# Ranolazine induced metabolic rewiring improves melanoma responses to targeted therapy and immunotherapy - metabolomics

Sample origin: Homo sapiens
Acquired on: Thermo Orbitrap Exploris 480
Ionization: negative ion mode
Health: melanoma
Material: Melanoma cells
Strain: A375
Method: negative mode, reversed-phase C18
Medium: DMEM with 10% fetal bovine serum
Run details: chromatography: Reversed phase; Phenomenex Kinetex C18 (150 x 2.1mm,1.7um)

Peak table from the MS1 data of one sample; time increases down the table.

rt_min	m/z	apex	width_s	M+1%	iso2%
0.73	553.037	4.0e5	5	-	-
0.73	486.007	3.3e5	4	-	-
0.73	127.997	3.2e5	7	-	-
0.73	714.955	3.1e5	8	-	-
0.73	874.974	3.1e5	2	-	-
0.73	970.993	2.8e5	3	-	-
0.73	904.965	2.5e5	2	-	-
0.73	404.004	2.2e5	4	-	-
0.73	794.966	2.1e5	4	-	-
0.73	864.945	2.0e5	5	-	-
0.73	956.977	1.8e5	2	-	-
0.73	225.024	1.7e5	7	-	-
0.73	761.013	1.6e5	2	-	-
0.73	720.011	1.5e5	3	-	-
0.73	713.003	1.4e5	2	-	-
0.73	895.998	1.3e5	2	-	-
0.73	635.013	1.3e5	5	-	-
0.73	113.036	1.2e5	2	-	-
0.73	494.970	1.2e5	3	-	-
0.73	821.003	7.2e5	5	21	-
0.73	806.987	6.9e5	5	25	-
0.73	903.006	5.3e5	3	23	-
0.73	538.975	4.9e5	4	-	-
0.73	456.972	3.9e5	6	-	-
0.73	754.973	3.0e5	6	-	-
0.73	792.972	2.8e5	5	-	-
0.73	739.979	2.2e5	2	-	-
0.73	68.014	1.8e5	4	-	-
0.73	101.061	1.8e5	8	-	-
0.73	171.048	1.7e5	3	-	-
0.73	673.028	1.6e5	4	-	-
0.73	698.977	1.5e5	4	-	-
0.73	468.946	1.3e5	8	-	-
0.73	808.945	1.2e5	2	-	-
0.73	203.087	1.1e5	3	-	-
0.74	710.969	3.6e5	7	-	-
0.74	765.985	2.1e5	3	-	-
0.74	725.987	2.1e5	3	-	-
0.74	726.942	1.6e5	3	-	-
0.74	637.966	1.3e5	4	-	-
